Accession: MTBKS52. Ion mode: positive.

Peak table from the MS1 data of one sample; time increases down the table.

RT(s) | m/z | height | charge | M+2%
680 | 636.215 | 1.4e1 | - | -
680 | 568.240 | 3.4e1 | - | -
680 | 182.976 | 2.3e1 | - | -
680 | 636.196 | 1.3e1 | - | -
681 | 701.385 | 2.1e1 | - | -
681 | 569.246 | 2.1e1 | - | -
681 | 619.262 | 1.3e1 | - | -
681 | 101.074 | 1.2e1 | - | -
681 | 141.969 | 4.0e1 | - | -
681 | 482.332 | 2.2e1 | - | -
681 | 241.892 | 2.0e1 | - | -
681 | 286.129 | 1.6e1 | - | -
681 | 117.965 | 1.2e1 | - | -
682 | 355.290 | 2.7e1 | - | -
682 | 696.428 | 2.5e1 | - | -
682 | 111.989 | 1.4e1 | - | -
682 | 596.312 | 1.3e1 | - | -
683 | 158.005 | 1.6e1 | - | -
683 | 112.520 | 1.9e1 | - | -
684 | 580.290 | 2.4e1 | - | -
684 | 498.328 | 1.3e1 | - | -
685 | 140.997 | 1.7e1 | - | -
685 | 505.257 | 1.6e1 | - | -
685 | 569.250 | 1.2e1 | - | -
686 | 110.021 | 3.9e1 | - | -
686 | 333.250 | 4.3e1 | - | -
686 | 469.240 | 3.6e1 | - | -
686 | 336.266 | 3.6e1 | - | -
686 | 130.971 | 2.7e1 | - | -
687 | 489.272 | 1.8e1 | - | -
687 | 112.518 | 1.2e1 | - | -
687 | 507.274 | 2.2e1 | - | -
688 | 154.999 | 1.3e1 | - | -
688 | 337.284 | 2.2e1 | - | -
689 | 182.967 | 1.5e1 | - | -
689 | 165.993 | 1.1e1 | - | -
690 | 288.631 | 1.6e1 | - | -
690 | 335.168 | 1.1e1 | - | -
690 | 128.957 | 2.5e1 | - | -
690 | 412.215 | 2.1e1 | - | -
690 | 288.637 | 2.0e1 | - | -
690 | 542.324 | 1.9e1 | - | -
691 | 452.249 | 4.5e1 | - | -
691 | 145.961 | 1.7e1 | - | -
691 | 527.245 | 1.4e1 | - | -
691 | 523.386 | 1.7e1 | - | -
691 | 158.014 | 1.3e1 | - | -
692 | 487.255 | 3.5e1 | - | -
692 | 637.215 | 2.2e1 | - | -
692 | 141.962 | 3.6e1 | - | -
692 | 635.207 | 3.0e1 | - | -
693 | 169.983 | 1.4e1 | - | -
693 | 993.647 | 1.2e1 | - | -
694 | 115.966 | 2.3e1 | - | -
694 | 488.259 | 1.3e1 | - | -
694 | 286.126 | 2.9e1 | - | -
694 | 515.319 | 2.6e1 | - | -
694 | 405.272 | 2.5e1 | - | -
694 | 1052.647 | 2.2e1 | - | -
695 | 542.283 | 3.0e1 | 2 | -
695 | 547.377 | 2.7e1 | - | -
695 | 553.288 | 2.5e1 | - | -
695 | 522.345 | 5.2e1 | - | -
695 | 569.242 | 5.2e1 | 1 | -
696 | 544.792 | 2.3e1 | - | -
696 | 101.074 | 1.7e1 | - | -
696 | 568.240 | 5.0e1 | - | -
697 | 573.243 | 1.3e1 | - | -
697 | 539.294 | 2.7e1 | - | -
697 | 112.523 | 1.6e1 | - | -
697 | 338.287 | 1.2e1 | - | -
698 | 570.256 | 1.2e1 | - | -
698 | 101.072 | 1.2e1 | - | -
698 | 337.277 | 4.5e1 | 1 | -
698 | 412.211 | 1.4e1 | - | -
698 | 598.315 | 1.3e1 | - | -
699 | 261.226 | 5.6e1 | - | -
699 | 617.248 | 1.3e1 | - | -
699 | 169.988 | 1.2e1 | - | -
699 | 140.998 | 2.0e1 | - | -
699 | 112.967 | 1.2e1 | - | -
700 | 423.279 | 1.4e1 | - | -
700 | 279.242 | 1.3e1 | - | -
700 | 186.970 | 3.1e1 | - | -
700 | 533.354 | 1.9e1 | - | -
701 | 313.909 | 1.3e1 | - | -
701 | 130.971 | 2.2e1 | - | -
701 | 571.228 | 1.8e1 | - | -
702 | 165.992 | 1.2e1 | - | -
703 | 100.013 | 1.2e1 | - | -
703 | 117.964 | 1.5e1 | - | -
703 | 130.014 | 1.2e1 | - | -
704 | 140.996 | 1.8e1 | - | -
705 | 279.237 | 4.6e1 | - | -
705 | 141.966 | 4.5e1 | - | -
706 | 1103.325 | 2.0e1 | - | -
706 | 313.284 | 1.2e1 | - | -
707 | 1103.808 | 2.1e1 | - | -
707 | 158.009 | 1.9e1 | - | -
707 | 1102.803 | 1.2e1 | - | -
